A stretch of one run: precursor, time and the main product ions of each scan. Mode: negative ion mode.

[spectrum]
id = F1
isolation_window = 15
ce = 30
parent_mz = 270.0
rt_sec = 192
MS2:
69.0 / 4
93.0 / 3
103.0 / 5
105.0 / 4
119.0 / 37
121.0 / 7
131.0 / 9
133.0 / 20
147.0 / 100
149.1 / 6
159.0 / 4
161.0 / 6
175.0 / 47
192.9 / 14
206.9 / 4
220.9 / 24
232.1 / 10
234.9 / 5
248.9 / 23
251.0 / 6

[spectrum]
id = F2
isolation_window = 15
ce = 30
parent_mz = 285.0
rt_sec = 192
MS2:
69.0 / 18
81.0 / 7
103.0 / 8
105.0 / 6
119.0 / 30
121.0 / 20
131.0 / 33
133.0 / 21
135.0 / 6
147.0 / 100
147.0 / 5
149.1 / 8
159.0 / 14
161.0 / 12
167.0 / 10
175.0 / 65
183.0 / 38
192.9 / 5
211.0 / 10
220.9 / 12
225.0 / 13
229.1 / 5
236.9 / 7
239.0 / 19
243.0 / 6
248.9 / 8
250.9 / 5
251.0 / 13
253.0 / 17
257.0 / 26
262.9 / 5
276.9 / 9
278.9 / 5
279.0 / 10
281.0 / 6
283.3 / 5

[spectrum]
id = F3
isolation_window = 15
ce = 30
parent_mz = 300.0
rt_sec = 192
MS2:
69.0 / 6
119.0 / 17
121.0 / 15
125.0 / 15
147.0 / 100
147.0 / 4
149.0 / 21
175.0 / 69
183.0 / 5
220.9 / 5
250.9 / 6
278.9 / 11
285.0 / 8
297.0 / 6
299.1 / 8

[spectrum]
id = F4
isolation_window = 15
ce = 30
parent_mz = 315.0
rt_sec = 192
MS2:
87.0 / 9
119.0 / 10
133.0 / 8
147.0 / 29
151.0 / 9
175.0 / 12
181.0 / 11
183.0 / 61
192.9 / 13
196.9 / 9
208.9 / 10
220.9 / 10
234.9 / 8
236.9 / 39
238.9 / 9
250.9 / 18
252.9 / 13
254.9 / 9
262.9 / 16
264.9 / 16
264.9 / 16
266.9 / 29
266.9 / 10
275.0 / 15
278.9 / 54
279.9 / 9
280.9 / 19
292.9 / 12
294.9 / 21
306.9 / 33
307.9 / 8
308.9 / 8
310.9 / 8
313.1 / 100
313.1 / 9
314.1 / 14

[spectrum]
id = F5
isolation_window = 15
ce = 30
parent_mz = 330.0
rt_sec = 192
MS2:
69.0 / 100
119.0 / 3
147.0 / 3
167.0 / 56
183.0 / 9
250.9 / 4
266.9 / 5
278.9 / 8
280.9 / 4
294.9 / 6
306.9 / 8
308.9 / 4
322.9 / 9
327.1 / 7
327.2 / 7

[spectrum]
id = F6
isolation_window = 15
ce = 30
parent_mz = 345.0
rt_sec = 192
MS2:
69.0 / 24
89.0 / 15
119.0 / 35
133.0 / 16
147.0 / 58
166.9 / 15
177.0 / 25
181.4 / 13
183.0 / 31
189.0 / 19
192.9 / 15
196.9 / 42
201.0 / 17
205.0 / 25
220.9 / 50
222.9 / 20
238.9 / 20
250.9 / 32
262.9 / 20
263.1 / 14
266.9 / 38
278.9 / 100
280.9 / 31
290.9 / 24
294.9 / 63
296.9 / 28
306.9 / 52
307.1 / 21
308.9 / 28
318.9 / 17
320.9 / 17
322.9 / 29
324.9 / 14
328.9 / 21
334.9 / 47
341.1 / 48

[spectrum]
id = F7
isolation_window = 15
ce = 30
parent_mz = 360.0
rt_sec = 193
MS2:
87.0 / 19
91.8 / 19
103.0 / 18
119.0 / 42
131.0 / 18
133.0 / 22
147.0 / 100
149.0 / 21
149.1 / 18
175.0 / 25
177.0 / 30
179.0 / 18
183.0 / 19
194.9 / 21
205.0 / 33
206.9 / 41
220.9 / 24
222.9 / 19
232.9 / 18
234.9 / 18
250.9 / 29
266.9 / 36
278.9 / 77
280.9 / 18
294.9 / 59
296.9 / 21
298.9 / 18
306.9 / 66
308.9 / 29
322.9 / 27
324.9 / 30
326.9 / 28
334.9 / 84
336.9 / 18
350.9 / 39
353.0 / 25

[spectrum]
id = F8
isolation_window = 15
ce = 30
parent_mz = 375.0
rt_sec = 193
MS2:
69.0 / 18
83.0 / 29
103.0 / 14
119.0 / 36
121.0 / 21
131.0 / 23
136.9 / 11
147.0 / 84
149.0 / 23
175.0 / 42
192.9 / 17
194.9 / 14
205.0 / 16
206.9 / 16
217.0 / 21
219.0 / 16
219.0 / 41
220.9 / 40
222.9 / 31
238.9 / 26
248.9 / 16
250.9 / 21
251.0 / 24
266.9 / 70
278.9 / 28
279.0 / 12
282.9 / 23
294.9 / 100
306.9 / 29
312.0 / 24
322.9 / 47
334.9 / 26
344.9 / 15
350.9 / 66
356.9 / 11
362.9 / 13

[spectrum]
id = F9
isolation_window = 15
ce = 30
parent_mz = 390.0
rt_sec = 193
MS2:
57.0 / 7
69.0 / 8
103.0 / 13
105.0 / 7
119.0 / 19
121.0 / 11
131.0 / 32
133.0 / 9
147.0 / 100
149.0 / 11
161.0 / 9
175.0 / 63
177.0 / 7
192.9 / 7
194.9 / 8
205.0 / 23
206.9 / 10
220.9 / 23
222.9 / 7
232.9 / 33
233.9 / 7
234.9 / 13
248.9 / 18
250.7 / 7
253.0 / 7
260.9 / 27
266.9 / 16
276.9 / 7
278.9 / 8
280.9 / 7
294.9 / 35
306.9 / 7
322.9 / 24
328.9 / 9
350.9 / 16
378.9 / 14

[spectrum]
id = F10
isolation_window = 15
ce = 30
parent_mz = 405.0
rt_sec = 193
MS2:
59.1 / 4
69.0 / 11
70.8 / 4
84.7 / 5
119.0 / 26
121.0 / 15
131.0 / 9
133.0 / 9
147.0 / 100
147.0 / 11
149.0 / 32
159.0 / 7
161.0 / 11
167.0 / 6
175.0 / 73
192.9 / 4
220.9 / 13
222.9 / 8
225.0 / 8
248.9 / 28
250.9 / 6
253.0 / 8
266.9 / 6
276.9 / 38
278.9 / 5
281.0 / 11
297.0 / 8
310.9 / 7
320.4 / 4
322.9 / 5
326.9 / 5
328.9 / 5
344.4 / 4
378.9 / 6
382.9 / 12
384.9 / 8

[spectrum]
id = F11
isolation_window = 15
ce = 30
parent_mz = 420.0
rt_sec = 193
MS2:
52.7 / 8
53.8 / 10
69.0 / 15
71.5 / 9
119.0 / 22
121.0 / 18
131.0 / 11
147.0 / 100
147.0 / 15
149.0 / 62
161.0 / 13
163.4 / 9
167.0 / 15
175.0 / 98
266.2 / 10
297.0 / 32
322.9 / 11
360.5 / 11
366.9 / 16
382.9 / 11
394.8 / 11
396.8 / 12

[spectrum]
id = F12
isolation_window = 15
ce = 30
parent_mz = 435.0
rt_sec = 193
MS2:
50.8 / 7
56.6 / 7
61.6 / 7
74.2 / 6
76.2 / 7
79.0 / 8
91.8 / 17
101.1 / 8
116.1 / 26
117.0 / 7
119.0 / 19
147.0 / 100
149.0 / 9
149.1 / 7
156.1 / 15
175.0 / 70
179.1 / 84
180.1 / 9
192.1 / 10
193.1 / 10
193.1 / 9
195.5 / 9
235.1 / 8
254.5 / 8
278.9 / 10
286.5 / 8
294.9 / 8
304.2 / 13
304.9 / 11
350.2 / 20
354.9 / 10
382.9 / 17
410.9 / 13
422.8 / 11
434.2 / 41
435.2 / 14

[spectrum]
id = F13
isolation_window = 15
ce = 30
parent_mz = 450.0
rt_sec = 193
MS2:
52.8 / 4
54.5 / 4
69.0 / 8
74.0 / 100
78.8 / 3
119.0 / 7
147.0 / 17
175.0 / 10
212.6 / 4
311.0 / 4
324.9 / 5
331.7 / 4
352.9 / 5
370.8 / 4
394.8 / 6
406.9 / 4
416.4 / 4
448.3 / 56
449.3 / 19

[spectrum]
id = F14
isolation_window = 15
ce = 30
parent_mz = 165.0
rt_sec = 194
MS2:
69.0 / 100
119.0 / 5
133.0 / 6

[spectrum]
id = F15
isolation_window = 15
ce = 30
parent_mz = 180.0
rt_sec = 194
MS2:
111.1 / 4
119.0 / 58
147.0 / 100
150.9 / 5
151.0 / 4
154.9 / 9
168.9 / 8
175.0 / 7
178.9 / 4

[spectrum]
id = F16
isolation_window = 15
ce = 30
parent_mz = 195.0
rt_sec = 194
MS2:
62.0 / 5
75.0 / 4
91.0 / 5
103.1 / 8
105.0 / 4
119.0 / 4
119.0 / 4
123.0 / 10
125.1 / 3
147.0 / 36
148.0 / 4
149.0 / 5
150.9 / 9
161.0 / 6
163.0 / 5
164.9 / 12
168.9 / 10
169.0 / 8
177.0 / 6
178.9 / 10
179.0 / 4
183.0 / 4
191.0 / 100
192.0 / 12

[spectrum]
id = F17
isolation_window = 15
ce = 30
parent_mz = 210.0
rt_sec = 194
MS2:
75.0 / 5
89.0 / 4
91.0 / 5
103.0 / 4
105.0 / 7
119.0 / 10
135.0 / 11
137.0 / 3
144.0 / 15
149.0 / 7
153.0 / 14
155.0 / 4
160.6 / 17
161.0 / 4
163.0 / 10
163.0 / 3
164.9 / 14
174.6 / 5
177.0 / 19
179.0 / 15
181.0 / 100
182.0 / 17
183.0 / 21
186.9 / 3
189.0 / 8
192.9 / 8
193.1 / 4
194.9 / 4
196.9 / 9
198.0 / 5
204.0 / 9
205.0 / 3
207.0 / 4
209.0 / 7

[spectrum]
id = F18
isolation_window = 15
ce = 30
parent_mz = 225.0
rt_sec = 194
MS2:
75.0 / 6
89.0 / 5
91.0 / 5
95.0 / 5
103.0 / 9
105.0 / 7
119.0 / 15
119.0 / 3
131.0 / 4
133.0 / 7
147.0 / 7
149.0 / 4
150.9 / 4
163.0 / 4
164.9 / 11
168.9 / 6
177.0 / 20
178.9 / 29
179.0 / 11
181.0 / 5
189.0 / 5
190.9 / 4
191.0 / 7
192.9 / 18
194.9 / 5
195.0 / 6
196.9 / 100
197.9 / 7
198.9 / 7
205.0 / 18
206.9 / 5
220.9 / 3
224.1 / 4
224.9 / 11

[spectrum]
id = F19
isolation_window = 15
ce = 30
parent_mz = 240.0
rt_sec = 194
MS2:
75.0 / 25
89.0 / 16
91.0 / 12
103.0 / 73
105.0 / 22
117.0 / 12
119.0 / 68
131.0 / 49
132.0 / 9
133.0 / 51
147.0 / 51
159.0 / 9
161.0 / 16
164.9 / 21
175.0 / 13
177.0 / 56
178.9 / 12
179.0 / 27
183.0 / 44
189.0 / 12
191.0 / 32
192.9 / 69
194.9 / 17
196.9 / 60
205.0 / 100
206.0 / 11
206.9 / 41
210.9 / 12
211.0 / 37
211.0 / 13
217.0 / 28
218.9 / 17
219.0 / 58
220.9 / 34
232.9 / 14
239.0 / 16

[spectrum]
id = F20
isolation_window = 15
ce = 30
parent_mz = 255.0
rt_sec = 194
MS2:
69.0 / 4
75.0 / 4
103.0 / 43
104.0 / 4
105.0 / 11
117.0 / 6
119.0 / 57
121.0 / 4
131.0 / 38
132.0 / 6
133.0 / 34
147.0 / 100
159.0 / 5
161.0 / 10
164.9 / 9
175.0 / 37
177.0 / 8
179.0 / 8
192.9 / 33
193.0 / 4
194.9 / 4
205.0 / 23
206.0 / 5
206.9 / 18
210.9 / 10
213.1 / 4
218.9 / 5
219.0 / 4
220.9 / 64
222.9 / 8
232.9 / 40
233.9 / 6
234.9 / 10
246.9 / 7
248.9 / 16
255.2 / 9

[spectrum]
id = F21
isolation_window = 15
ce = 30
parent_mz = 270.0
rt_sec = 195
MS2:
103.0 / 5
105.0 / 4
119.0 / 36
121.0 / 4
131.0 / 9
133.0 / 20
147.0 / 100
159.0 / 4
161.0 / 6
164.9 / 3
175.0 / 47
192.9 / 14
206.9 / 4
220.9 / 30
234.9 / 3
248.9 / 29
256.0 / 4
258.1 / 4
267.1 / 9

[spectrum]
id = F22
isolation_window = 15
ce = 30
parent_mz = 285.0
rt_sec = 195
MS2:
69.0 / 12
81.0 / 4
103.0 / 6
105.0 / 3
107.0 / 3
119.0 / 21
121.0 / 11
131.0 / 26
133.0 / 24
135.0 / 4
147.0 / 100
147.0 / 4
148.0 / 3
159.0 / 9
161.0 / 14
167.0 / 4
175.0 / 55
183.0 / 36
192.9 / 5
211.0 / 11
220.9 / 10
225.0 / 6
229.1 / 6
236.9 / 4
239.0 / 16
243.0 / 7
248.9 / 8
250.9 / 6
253.0 / 9
257.0 / 21
258.0 / 4
262.9 / 5
276.9 / 6
280.9 / 3
281.0 / 4
283.0 / 4

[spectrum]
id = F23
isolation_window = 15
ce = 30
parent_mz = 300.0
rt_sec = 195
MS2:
69.0 / 6
119.0 / 18
121.0 / 11
125.0 / 13
147.0 / 100
147.0 / 3
149.0 / 19
175.0 / 63
183.0 / 4
220.9 / 4
222.9 / 3
250.9 / 6
278.9 / 10
285.0 / 5
297.0 / 4
299.1 / 4

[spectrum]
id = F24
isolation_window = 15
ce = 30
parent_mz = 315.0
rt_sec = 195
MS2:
57.0 / 9
91.8 / 11
147.0 / 33
151.0 / 11
175.0 / 12
179.0 / 9
183.0 / 57
192.9 / 11
220.9 / 15
222.9 / 8
224.9 / 9
236.9 / 33
236.9 / 9
238.9 / 11
250.9 / 27
252.9 / 10
262.9 / 15
264.9 / 21
264.9 / 16
266.9 / 36
266.9 / 10
278.9 / 51
279.9 / 12
280.9 / 20
290.9 / 18
292.9 / 13
294.9 / 39
298.0 / 10
300.9 / 12
306.9 / 43
310.9 / 9
311.1 / 14
311.9 / 8
313.1 / 12
313.1 / 100
314.1 / 16

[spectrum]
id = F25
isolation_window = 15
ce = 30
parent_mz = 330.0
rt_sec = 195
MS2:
69.0 / 100
147.0 / 7
167.0 / 57
183.0 / 25
199.0 / 3
220.9 / 5
250.9 / 7
252.9 / 3
266.9 / 7
278.9 / 13
280.9 / 6
294.9 / 8
296.9 / 3
306.9 / 10
308.9 / 6
322.9 / 10
326.9 / 5
327.1 / 9
327.2 / 29
328.2 / 6

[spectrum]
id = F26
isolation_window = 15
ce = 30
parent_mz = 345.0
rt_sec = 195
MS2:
57.0 / 19
91.8 / 32
119.0 / 27
133.0 / 18
147.0 / 70
175.0 / 20
177.0 / 19
183.0 / 83
192.9 / 22
194.9 / 23
196.9 / 27
220.9 / 39
238.9 / 20
250.9 / 42
262.9 / 22
266.9 / 40
266.9 / 20
268.9 / 25
278.9 / 100
280.9 / 23
290.9 / 34
294.9 / 60
296.9 / 19
306.9 / 91
308.9 / 26
310.9 / 24
318.9 / 26
322.9 / 77
324.9 / 21
326.9 / 21
334.9 / 83
335.9 / 19
336.9 / 35
339.2 / 36
340.9 / 19
341.1 / 55

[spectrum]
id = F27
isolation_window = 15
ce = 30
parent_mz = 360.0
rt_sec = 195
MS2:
103.0 / 18
119.0 / 19
121.0 / 17
147.0 / 59
149.0 / 17
175.0 / 37
177.0 / 20
194.9 / 26
196.9 / 16
205.0 / 47
206.9 / 46
220.9 / 31
222.9 / 17
236.9 / 14
238.9 / 16
250.9 / 30
264.9 / 15
266.9 / 37
268.9 / 21
278.9 / 100
280.9 / 26
294.9 / 42
298.9 / 26
306.9 / 88
307.9 / 14
308.9 / 19
310.9 / 23
322.9 / 41
326.9 / 15
334.9 / 80
335.9 / 18
336.9 / 16
344.9 / 16
350.9 / 28
354.9 / 24
355.2 / 16

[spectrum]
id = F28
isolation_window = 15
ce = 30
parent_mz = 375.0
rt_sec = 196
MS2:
69.0 / 16
83.0 / 33
91.8 / 16
119.0 / 40
121.0 / 22
131.0 / 36
147.0 / 77
147.0 / 13
149.0 / 20
175.0 / 41
194.9 / 13
205.0 / 16
217.0 / 22
219.0 / 21
219.0 / 75
220.9 / 49
222.9 / 29
232.9 / 15
238.9 / 21
248.9 / 20
250.9 / 21
253.0 / 13
266.9 / 79
278.9 / 31
282.9 / 34
294.9 / 100
296.9 / 17
306.9 / 23
308.9 / 15
312.0 / 30
322.9 / 70
334.9 / 19
348.9 / 17
350.9 / 94
354.9 / 14
362.9 / 16

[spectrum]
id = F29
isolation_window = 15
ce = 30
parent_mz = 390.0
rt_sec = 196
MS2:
57.0 / 8
69.0 / 12
103.0 / 27
119.0 / 23
121.0 / 9
131.0 / 26
133.0 / 21
147.0 / 100
149.0 / 16
161.0 / 10
175.0 / 75
192.1 / 9
194.9 / 8
205.0 / 21
206.9 / 9
220.9 / 20
222.9 / 15
232.9 / 35
233.9 / 10
234.9 / 19
238.9 / 8
248.9 / 22
260.9 / 30
261.9 / 9
266.9 / 27
276.9 / 13
278.9 / 13
280.9 / 8
294.9 / 40
308.9 / 11
310.9 / 12
322.9 / 26
328.9 / 8
350.9 / 39
378.9 / 19
382.9 / 22

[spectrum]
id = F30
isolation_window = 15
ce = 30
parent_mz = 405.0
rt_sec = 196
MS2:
66.1 / 4
69.0 / 9
88.5 / 4
97.6 / 5
99.0 / 5
106.4 / 4
112.1 / 4
119.0 / 26
121.0 / 11
131.0 / 11
133.0 / 9
135.1 / 4
147.0 / 100
149.0 / 19
155.6 / 4
167.0 / 5
175.0 / 65
191.0 / 5
192.9 / 7
209.2 / 5
220.9 / 15
248.9 / 37
250.9 / 7
253.0 / 8
276.9 / 38
294.9 / 11
326.9 / 6
328.9 / 6
350.9 / 6
378.9 / 6
382.9 / 9
394.8 / 6

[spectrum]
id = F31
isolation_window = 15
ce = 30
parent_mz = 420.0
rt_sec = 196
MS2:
54.9 / 6
55.9 / 7
69.0 / 18
69.2 / 7
69.7 / 7
82.7 / 8
87.0 / 9
102.0 / 7
119.0 / 13
121.0 / 10
131.0 / 16
133.0 / 10
147.0 / 100
147.0 / 7
149.0 / 33
175.0 / 76
197.8 / 8
256.0 / 8
276.9 / 10
294.9 / 9
297.0 / 22
304.9 / 11
310.9 / 11
328.9 / 8
352.9 / 10
366.9 / 15
368.9 / 9
384.9 / 8
394.6 / 8

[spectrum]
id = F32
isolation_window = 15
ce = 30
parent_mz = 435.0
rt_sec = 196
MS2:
57.0 / 7
65.8 / 6
69.0 / 12
73.7 / 6
99.5 / 6
100.1 / 9
116.1 / 25
119.0 / 11
141.1 / 9
147.0 / 83
149.6 / 7
150.1 / 7
167.0 / 7
174.8 / 7
175.0 / 77
178.1 / 9
179.1 / 100
180.1 / 17
192.1 / 14
193.1 / 8
235.1 / 10
236.9 / 10
264.9 / 11
304.9 / 14
324.9 / 8
328.9 / 7
350.2 / 16
354.9 / 13
382.9 / 22
410.9 / 9
434.2 / 34
435.2 / 11

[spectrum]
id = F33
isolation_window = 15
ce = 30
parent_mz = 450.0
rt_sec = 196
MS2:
69.0 / 4
74.0 / 100
147.0 / 10
175.0 / 5
448.3 / 52
449.3 / 16

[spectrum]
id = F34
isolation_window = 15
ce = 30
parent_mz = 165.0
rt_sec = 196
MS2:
69.0 / 100
119.0 / 6
133.0 / 6

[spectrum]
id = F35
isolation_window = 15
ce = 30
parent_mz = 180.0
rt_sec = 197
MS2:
111.1 / 3
119.0 / 55
147.0 / 100
150.9 / 5
154.9 / 9
168.9 / 7
175.0 / 7
178.9 / 4

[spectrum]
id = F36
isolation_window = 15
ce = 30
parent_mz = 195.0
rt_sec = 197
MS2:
62.0 / 6
75.0 / 8
80.0 / 3
89.0 / 4
91.0 / 8
103.1 / 10
105.0 / 7
119.0 / 6
119.0 / 3
123.0 / 14
125.1 / 6
133.0 / 3
135.0 / 4
139.1 / 3
147.0 / 3
147.0 / 36
149.0 / 10
150.9 / 13
154.9 / 4
155.9 / 3
161.0 / 9
163.0 / 6
164.9 / 16
165.0 / 4
168.9 / 22
169.0 / 14
177.0 / 7
178.9 / 20
179.0 / 9
181.0 / 5
183.0 / 7
183.0 / 3
190.9 / 4
191.0 / 100
191.1 / 3
192.0 / 11

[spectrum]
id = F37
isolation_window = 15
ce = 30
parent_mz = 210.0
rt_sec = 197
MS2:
75.0 / 8
89.0 / 4
91.0 / 3
103.0 / 4
105.0 / 9
119.0 / 10
133.0 / 4
135.0 / 9
144.0 / 17
149.0 / 8
153.0 / 13
160.6 / 18
161.0 / 5
161.1 / 4
163.0 / 8
163.0 / 5
164.9 / 15
174.6 / 6
177.0 / 17
178.9 / 4
179.0 / 15
181.0 / 100
182.0 / 19
183.0 / 17
189.0 / 6
192.9 / 6
193.1 / 3
196.9 / 10
198.0 / 5
204.0 / 8
207.0 / 5
209.0 / 7

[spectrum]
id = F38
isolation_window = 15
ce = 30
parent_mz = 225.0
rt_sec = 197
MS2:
75.0 / 7
89.0 / 4
91.0 / 4
95.0 / 4
103.0 / 11
105.0 / 7
119.0 / 15
131.0 / 3
133.0 / 6
147.0 / 8
150.9 / 4
163.0 / 3
164.9 / 10
168.9 / 5
177.0 / 20
178.9 / 29
179.0 / 12
181.0 / 5
189.0 / 4
190.9 / 4
191.0 / 7
192.9 / 20
194.9 / 4
195.0 / 5
196.9 / 100
197.9 / 5
198.9 / 7
205.0 / 14
206.9 / 4
210.9 / 4
218.9 / 3
224.9 / 13

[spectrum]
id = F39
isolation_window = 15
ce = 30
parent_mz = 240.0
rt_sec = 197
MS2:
75.0 / 32
89.0 / 24
91.0 / 13
103.0 / 82
105.0 / 23
117.0 / 16
119.0 / 72
131.0 / 61
133.0 / 54
147.0 / 66
161.0 / 12
164.9 / 22
168.9 / 10
175.0 / 16
177.0 / 74
178.9 / 18
179.0 / 34
183.0 / 52
189.0 / 15
191.0 / 32
192.9 / 70
194.9 / 18
196.9 / 62
205.0 / 100
206.0 / 10
206.9 / 46
210.9 / 16
211.0 / 35
211.0 / 15
217.0 / 33
218.9 / 13
219.0 / 65
220.9 / 36
232.9 / 15
239.0 / 10
239.0 / 21

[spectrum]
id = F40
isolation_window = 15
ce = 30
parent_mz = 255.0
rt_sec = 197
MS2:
75.0 / 4
80.0 / 4
89.0 / 4
91.0 / 5
103.0 / 41
104.0 / 6
105.0 / 10
117.0 / 6
119.0 / 57
121.0 / 5
131.0 / 39
133.0 / 36
147.0 / 100
159.0 / 4
161.0 / 10
164.9 / 10
175.0 / 36
177.0 / 9
179.0 / 7
192.9 / 35
205.0 / 20
206.9 / 15
210.9 / 12
213.1 / 11
218.9 / 4
219.0 / 4
220.9 / 66
222.9 / 6
224.9 / 4
232.9 / 37
233.9 / 6
234.9 / 9
238.9 / 4
248.9 / 19
255.0 / 4
255.2 / 9

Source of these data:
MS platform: Thermo Q Exactive Orbitrap
Method: negative ion mode, C18 reversed phase
Run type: standard
Material: small molecule standard mixes
Run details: chromatography: Reversed phase; Thermo Hypersil GOLD aQ C18 (100 x 2.1mm,1.9um); pulldowngroup: standards
Dataset: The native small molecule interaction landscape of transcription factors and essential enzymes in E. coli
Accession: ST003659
